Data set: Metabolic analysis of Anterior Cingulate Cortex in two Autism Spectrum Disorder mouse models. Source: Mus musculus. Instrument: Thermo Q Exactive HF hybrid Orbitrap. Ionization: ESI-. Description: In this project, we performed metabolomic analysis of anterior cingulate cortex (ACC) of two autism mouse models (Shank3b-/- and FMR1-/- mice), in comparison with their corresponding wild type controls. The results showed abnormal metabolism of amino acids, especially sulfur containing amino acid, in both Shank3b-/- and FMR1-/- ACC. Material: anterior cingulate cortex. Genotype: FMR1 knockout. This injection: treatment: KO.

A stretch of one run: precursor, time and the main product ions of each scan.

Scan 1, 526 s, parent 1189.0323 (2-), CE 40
1189.0293/100.0
1180.0298/42.2
1180.5127/34.3
1179.5155/27.0
1167.0089/16.8
249.0813/15.3
1166.5092/14.9
1400.2964/13.9
1158.0286/13.6
291.0744/13.6
255.1107/13.5
650.3271/11.5
1157.5315/10.3
1442.8136/10.1

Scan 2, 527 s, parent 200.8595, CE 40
99.9261/100.0
200.8597/69.3
59.0141/11.2
100.9265/3.5

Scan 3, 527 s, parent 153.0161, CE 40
133.0098/100.0
153.0166/21.9
92.6461/5.4
111.4546/4.6

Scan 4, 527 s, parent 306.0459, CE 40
288.0329/100.0
258.8534/91.1
198.0922/78.5
89.1175/78.0
102.9566/76.7
54.9621/76.6
129.9057/71.2
120.9990/70.8
300.8744/70.7
100.9558/70.4
103.9997/69.5
242.8797/67.6
62.0871/67.1
238.2022/67.0

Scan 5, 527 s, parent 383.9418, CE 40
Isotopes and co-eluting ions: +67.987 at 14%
59.0140/100.0
235.9750/71.7
207.9799/24.2
87.1126/23.4
252.7617/23.0
304.7106/22.6

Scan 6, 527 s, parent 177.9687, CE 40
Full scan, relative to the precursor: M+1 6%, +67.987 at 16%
59.0141/100.0
91.9208/3.1

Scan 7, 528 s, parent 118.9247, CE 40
118.9247/100.0
101.9244/6.9
99.9261/2.3
101.9306/1.6
89.1156/0.9

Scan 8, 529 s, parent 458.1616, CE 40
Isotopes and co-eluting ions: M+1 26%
143.0471/100.0
306.0768/98.7
302.3001/78.0
144.8949/52.1
80.9660/45.3
438.7709/45.0
128.0354/44.4
361.2631/43.8
50.9453/41.2

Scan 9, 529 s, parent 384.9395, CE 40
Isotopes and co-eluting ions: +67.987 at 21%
59.0140/100.0
235.9732/47.3
207.9792/36.6
302.2860/30.6
220.8154/21.7

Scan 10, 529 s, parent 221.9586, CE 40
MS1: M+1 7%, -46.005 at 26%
59.0141/100.0
177.9685/73.3
53.6092/21.6
54.2839/18.2
150.3090/16.9

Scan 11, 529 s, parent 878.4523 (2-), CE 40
878.4492/100.0
869.4382/20.1
869.9451/11.7
1520.6173/9.9
129.9048/8.0
126.7030/8.0

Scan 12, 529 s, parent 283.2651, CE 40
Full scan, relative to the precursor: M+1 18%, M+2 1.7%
283.2650/100.0
283.1901/1.2
283.3603/1.0

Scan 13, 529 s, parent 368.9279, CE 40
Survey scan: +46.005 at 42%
59.0140/100.0
234.9754/43.7
157.1387/23.2
172.9495/21.9
84.1146/21.0
296.0754/18.9
147.0184/17.9

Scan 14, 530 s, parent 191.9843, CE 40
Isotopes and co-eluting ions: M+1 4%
59.0140/100.0
107.9268/4.6

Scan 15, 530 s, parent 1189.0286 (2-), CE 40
1189.0216/100.0
1180.0231/28.7
1493.3582/27.8
1158.5005/26.9
1812.8210/26.2
1538.9957/25.6
895.8217/24.8
417.5017/24.5
542.4772/22.3
215.1951/21.4

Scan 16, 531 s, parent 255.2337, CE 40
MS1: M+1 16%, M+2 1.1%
255.2337/100.0
255.3095/0.8
255.1725/0.7
255.3027/0.6

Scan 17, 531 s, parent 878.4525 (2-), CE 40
878.4441/100.0
647.9738/21.6
1273.5801/21.0
228.5608/19.5
1213.5696/18.3
169.2718/17.2
420.7553/16.3
300.6720/15.5
147.8235/15.2

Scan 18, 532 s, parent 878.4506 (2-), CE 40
878.4545/100.0
715.0887/19.1
944.7458/18.8
1095.3217/18.0
821.5291/17.4
1734.5629/17.1
243.1102/16.7
172.1097/15.7
175.0336/15.6
198.5284/14.5
234.1988/14.5
224.2493/13.8

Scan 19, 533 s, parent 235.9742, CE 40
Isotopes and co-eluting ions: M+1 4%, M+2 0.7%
59.0140/100.0
191.9846/7.3
235.9742/4.8

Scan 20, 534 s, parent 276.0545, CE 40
131.0141/100.0
242.7845/53.2
144.0332/53.0
130.0172/45.0
151.8983/41.8
118.8696/39.8
73.8943/39.0

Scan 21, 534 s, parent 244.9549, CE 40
142.9253/100.0
244.9555/48.4
143.9256/5.6
216.0701/4.7

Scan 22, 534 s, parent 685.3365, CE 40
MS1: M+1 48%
685.3342/100.0
457.1610/65.7
62.7054/57.7
230.4994/56.7
51.9584/54.9
51.1788/53.5
149.5563/53.0
57.3867/51.5

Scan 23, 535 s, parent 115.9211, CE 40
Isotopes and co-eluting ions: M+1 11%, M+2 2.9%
115.9210/100.0
99.9261/40.6

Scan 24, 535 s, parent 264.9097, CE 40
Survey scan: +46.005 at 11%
142.9248/100.0
264.9103/86.8
133.0095/65.5
62.8885/17.6

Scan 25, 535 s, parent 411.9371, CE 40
59.0140/100.0
235.9743/68.2
172.9617/46.8
394.0968/44.4
346.3145/41.7

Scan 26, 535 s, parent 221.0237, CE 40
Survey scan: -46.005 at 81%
221.0238/100.0
59.0141/12.0
89.0026/9.6
78.9545/6.2
144.9239/5.3
191.8062/5.2
86.9690/4.7

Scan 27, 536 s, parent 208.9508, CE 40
178.9111/100.0
59.0140/23.9
208.9512/23.6
107.9265/16.1
177.9039/11.2

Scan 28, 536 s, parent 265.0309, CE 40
142.9259/100.0
133.0097/63.7
220.9029/22.1
203.9758/20.6
74.0457/18.9
84.9264/18.7
108.0087/18.7

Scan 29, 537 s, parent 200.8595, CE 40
99.9261/100.0
200.8597/65.8
59.0141/11.0
100.9262/3.7

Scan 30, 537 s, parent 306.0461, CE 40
174.0251/100.0
288.0325/88.1
288.3203/85.8

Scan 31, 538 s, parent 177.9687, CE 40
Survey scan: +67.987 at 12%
59.0140/100.0
90.9241/4.8

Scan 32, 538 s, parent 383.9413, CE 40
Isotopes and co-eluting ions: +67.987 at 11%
59.0140/100.0
235.9735/54.7
177.1364/34.7
243.0470/33.1
220.0143/29.7
304.2245/29.6
56.8969/27.5

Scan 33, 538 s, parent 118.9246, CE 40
118.9247/100.0
101.9241/7.4
99.9259/2.6
101.9307/1.0

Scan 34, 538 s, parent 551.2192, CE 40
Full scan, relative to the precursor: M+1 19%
343.1306/100.0
302.2834/85.3
519.7915/68.3
302.7338/53.9

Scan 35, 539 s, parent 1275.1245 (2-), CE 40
1253.1069/100.0
1252.6086/70.5
1253.6124/61.3
302.2934/46.2
1275.1180/44.3
1260.6223/37.9
2352.0999/37.8
1780.8726/36.9
306.9713/32.4
233.8035/30.8
424.1292/30.3

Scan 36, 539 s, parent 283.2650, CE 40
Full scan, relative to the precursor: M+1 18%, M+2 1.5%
283.2649/100.0
70.8153/1.1

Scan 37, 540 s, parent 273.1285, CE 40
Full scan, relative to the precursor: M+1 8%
92.3178/100.0
141.2805/92.9
68.7283/92.3
85.3465/82.1
58.5671/80.5
54.4493/78.1

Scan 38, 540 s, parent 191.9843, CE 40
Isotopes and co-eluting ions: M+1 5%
59.0140/100.0
107.9263/6.6

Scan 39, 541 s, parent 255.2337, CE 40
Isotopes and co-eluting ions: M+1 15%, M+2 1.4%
255.2337/100.0
255.2972/1.4
255.1534/1.1
255.2844/0.7

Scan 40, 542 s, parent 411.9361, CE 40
59.0140/100.0
63.0626/35.6
84.9542/35.3
292.2129/33.2
79.0574/33.0
174.9641/32.3
214.2663/32.3
130.1225/31.4

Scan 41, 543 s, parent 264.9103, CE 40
142.9257/100.0
264.9095/81.1
133.0101/51.8
131.0147/19.3
220.9036/17.9
84.9997/14.8

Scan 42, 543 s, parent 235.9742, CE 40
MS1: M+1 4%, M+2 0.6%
59.0140/100.0
191.9846/7.6
235.9744/4.5
208.9508/3.1

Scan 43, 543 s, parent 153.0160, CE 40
133.0097/100.0
153.0162/17.3
114.1778/4.8
78.3052/4.1
84.3378/4.1

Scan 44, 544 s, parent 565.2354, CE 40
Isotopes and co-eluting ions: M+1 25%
302.2933/100.0
565.2329/52.3
106.1255/18.8
178.9023/18.2

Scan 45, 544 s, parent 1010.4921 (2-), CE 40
1000.9745/100.0
1001.4875/89.3
1010.4830/76.0
1001.9869/38.1
2013.3163/30.8
186.2876/29.8
207.3399/26.0
216.1451/23.1
217.2509/21.7

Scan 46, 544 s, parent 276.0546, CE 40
131.0142/100.0
130.0179/86.2
142.9254/41.5
60.9477/34.2
53.9267/34.0

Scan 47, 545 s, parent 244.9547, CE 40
142.9253/100.0
244.9553/43.3
143.9258/5.9
208.4997/5.7
191.3131/4.4
163.3065/3.8
148.4545/3.6
106.8430/3.6

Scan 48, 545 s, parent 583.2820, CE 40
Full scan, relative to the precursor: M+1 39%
115.9213/100.0
152.9418/39.5
256.2198/39.3
330.9315/37.0
451.4956/35.3
385.4500/34.9
63.9833/32.4

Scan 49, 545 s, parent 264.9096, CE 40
142.9255/100.0
264.9095/52.9
133.0094/40.4
220.9032/25.2
131.0142/22.1
52.0447/13.5

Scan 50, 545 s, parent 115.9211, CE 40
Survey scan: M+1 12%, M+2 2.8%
115.9210/100.0
99.9261/41.1

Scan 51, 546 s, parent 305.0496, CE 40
287.0383/100.0
101.1366/75.0
174.0241/66.9
305.0477/65.5
205.7799/63.2
189.0407/62.0
67.0917/58.8
136.8815/54.0

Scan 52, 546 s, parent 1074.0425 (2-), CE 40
1074.0459/100.0
1065.5254/64.8
1065.0299/61.1
1066.0365/41.8
302.2729/33.3
255.1482/29.5
402.2155/27.8
1056.5350/25.6
571.2301/25.1
221.9981/21.3
155.1123/21.2
198.1986/19.6
255.7617/19.5
173.2037/19.2

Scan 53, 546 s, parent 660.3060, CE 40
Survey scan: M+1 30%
660.3047/100.0
418.7714/40.3
71.0906/35.8
58.9375/35.4

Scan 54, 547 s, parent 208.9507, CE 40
178.9108/100.0
208.9495/31.3
59.0142/21.3
177.2043/12.6

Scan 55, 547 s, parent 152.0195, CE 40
132.0133/100.0
133.0096/35.6
152.0204/16.5
51.6498/5.3
63.7136/5.1

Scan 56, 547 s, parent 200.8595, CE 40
99.9261/100.0
200.8597/64.1
59.0140/9.2
100.9262/4.0

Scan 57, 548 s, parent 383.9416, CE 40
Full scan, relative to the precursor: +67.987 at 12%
59.0140/100.0
235.9762/42.6
223.7950/21.6
143.0688/20.2
101.9887/19.9
207.9807/19.5

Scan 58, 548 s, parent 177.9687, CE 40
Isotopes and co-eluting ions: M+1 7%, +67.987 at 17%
59.0141/100.0
90.9238/5.7

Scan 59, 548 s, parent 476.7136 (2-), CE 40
127.0520/100.0
410.1955/51.8
351.9138/44.9
133.1049/42.3
289.0783/41.9
96.0093/41.8
795.1370/41.2
113.4270/40.0

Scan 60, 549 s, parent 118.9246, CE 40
118.9247/100.0
101.9243/7.0
99.9260/1.8
80.9664/0.8

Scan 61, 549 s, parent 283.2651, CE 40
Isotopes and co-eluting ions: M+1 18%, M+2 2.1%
283.2650/100.0
163.0611/0.5

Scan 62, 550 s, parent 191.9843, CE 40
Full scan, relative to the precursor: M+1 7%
59.0140/100.0
107.9266/8.4
152.3145/3.1

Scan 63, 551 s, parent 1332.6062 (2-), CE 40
1332.6053/100.0
1323.5908/67.3
1324.0776/57.2
2194.6536/38.8
1302.0688/31.3
695.3041/30.4
446.2307/28.2
283.3339/26.7
410.6912/24.4
276.4192/24.0

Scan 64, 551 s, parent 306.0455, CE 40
288.0336/100.0
175.0213/79.5
174.0257/78.0
222.2688/52.2
73.9535/41.7

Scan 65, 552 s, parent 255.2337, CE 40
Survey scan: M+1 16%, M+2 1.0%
255.2337/100.0
255.1676/1.3
255.3188/0.7

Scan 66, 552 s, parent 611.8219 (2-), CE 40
589.8055/100.0
567.7913/60.0
128.0354/56.0
590.3112/50.0
188.0622/35.0
103.9406/30.8
117.7287/30.5
225.6514/28.8
197.6667/27.1

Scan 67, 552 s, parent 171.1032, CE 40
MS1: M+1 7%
171.1030/100.0
127.1130/10.7

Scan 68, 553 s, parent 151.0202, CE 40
131.0144/100.0
136.0167/71.4
132.0135/62.0
118.9003/21.9
76.9020/15.5

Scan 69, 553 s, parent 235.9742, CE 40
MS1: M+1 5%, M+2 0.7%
59.0140/100.0
191.9845/8.1
235.9741/5.1

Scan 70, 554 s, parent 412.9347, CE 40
59.0140/100.0
101.1356/70.6
80.9903/56.3
154.0529/54.4
263.2701/50.4

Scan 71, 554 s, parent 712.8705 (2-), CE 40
302.2926/100.0
690.8539/81.3
691.3548/41.7
668.8458/30.4
669.3414/28.6
240.9763/17.5
795.8201/16.4
149.1370/16.2
928.2234/15.6
632.3348/15.5

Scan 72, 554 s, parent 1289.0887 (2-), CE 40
1289.0913/100.0
1280.5774/60.5
1280.0756/51.7
1279.5577/18.8
1582.7983/16.6
1422.8417/15.8
341.7823/14.9
1258.0508/14.3
587.5667/13.9
208.1094/12.8
434.3275/12.8

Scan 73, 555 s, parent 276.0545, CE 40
276.0545/100.0
130.0174/98.9
131.0148/63.9
203.2316/53.9
197.1707/53.0
221.0218/49.5
65.9259/45.8
65.9949/45.3

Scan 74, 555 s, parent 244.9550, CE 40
142.9253/100.0
244.9556/52.3
143.9259/6.1
92.1936/4.3
60.1831/4.0
68.7214/3.4

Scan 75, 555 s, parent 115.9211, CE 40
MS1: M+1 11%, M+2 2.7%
115.9210/100.0
99.9261/41.1
100.9262/1.4

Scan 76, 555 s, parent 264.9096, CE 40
142.9252/100.0
133.0097/94.1
264.9109/79.2
220.9000/24.8
128.1465/21.3
221.0254/20.0
85.0197/18.3

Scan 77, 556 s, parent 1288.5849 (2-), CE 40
1280.0718/100.0
1288.5826/92.9
1280.5713/91.1
1279.5784/57.1
662.6815/38.5
249.0839/37.0
202.9676/32.0
232.0174/30.5
638.7289/28.5

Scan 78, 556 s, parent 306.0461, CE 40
302.2926/100.0
174.0258/27.4
261.8264/13.9
101.1369/13.3
208.0289/12.6

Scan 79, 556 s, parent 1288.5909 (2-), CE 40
1280.5686/100.0
1280.0734/89.2
1288.5825/65.5
1279.5891/48.1
1258.5970/40.3
1761.2394/32.9
1021.4323/32.2
227.2364/29.9

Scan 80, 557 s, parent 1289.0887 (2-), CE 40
302.3094/100.0
1289.0758/80.1
1280.0684/45.5
1593.1562/40.7
1019.0179/35.6
198.1620/34.7
1326.5620/32.9

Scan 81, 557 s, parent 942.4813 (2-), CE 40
942.4821/100.0
314.5873/29.0
1056.9138/27.5
179.9702/27.1
201.3367/25.5

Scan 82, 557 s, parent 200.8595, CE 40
99.9261/100.0
200.8596/65.7
59.0141/7.7
100.9261/3.0

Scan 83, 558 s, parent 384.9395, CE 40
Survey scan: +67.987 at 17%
59.0140/100.0
302.2772/31.7
282.0278/28.6
302.3095/28.4
187.1874/24.4
111.9199/21.5

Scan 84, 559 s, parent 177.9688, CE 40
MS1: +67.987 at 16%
59.0140/100.0

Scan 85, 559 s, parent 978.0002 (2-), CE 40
978.0003/100.0
969.4878/21.9
969.0010/16.2
243.1105/11.6
963.5186/8.7
969.9999/6.3
201.1005/6.1
255.1486/5.8
237.1372/5.1
1039.6703/5.0
183.0892/4.9
962.9772/4.5
447.9361/4.2
1095.7723/4.1

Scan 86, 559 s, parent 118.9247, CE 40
118.9247/100.0
101.9243/6.0
99.9259/2.5
101.9309/1.2
114.0458/0.7

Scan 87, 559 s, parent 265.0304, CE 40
142.9249/100.0
133.0098/86.6
131.0147/24.1
155.8927/20.6
83.9377/19.4

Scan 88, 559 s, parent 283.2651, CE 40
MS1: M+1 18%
283.2650/100.0
283.1881/0.9
283.3383/0.7
283.3224/0.7

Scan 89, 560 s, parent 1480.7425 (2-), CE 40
1472.2251/100.0
1480.7323/73.5
1471.7327/56.6
1472.7183/47.4
1463.6943/21.2
237.1357/20.2
311.1735/18.4
255.1474/13.9

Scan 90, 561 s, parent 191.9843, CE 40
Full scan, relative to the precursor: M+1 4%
59.0140/100.0
107.9263/6.4

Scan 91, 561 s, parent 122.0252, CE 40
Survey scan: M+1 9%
94.0301/100.0
122.0253/90.7
66.0352/44.5
82.9072/7.6
51.9268/7.4
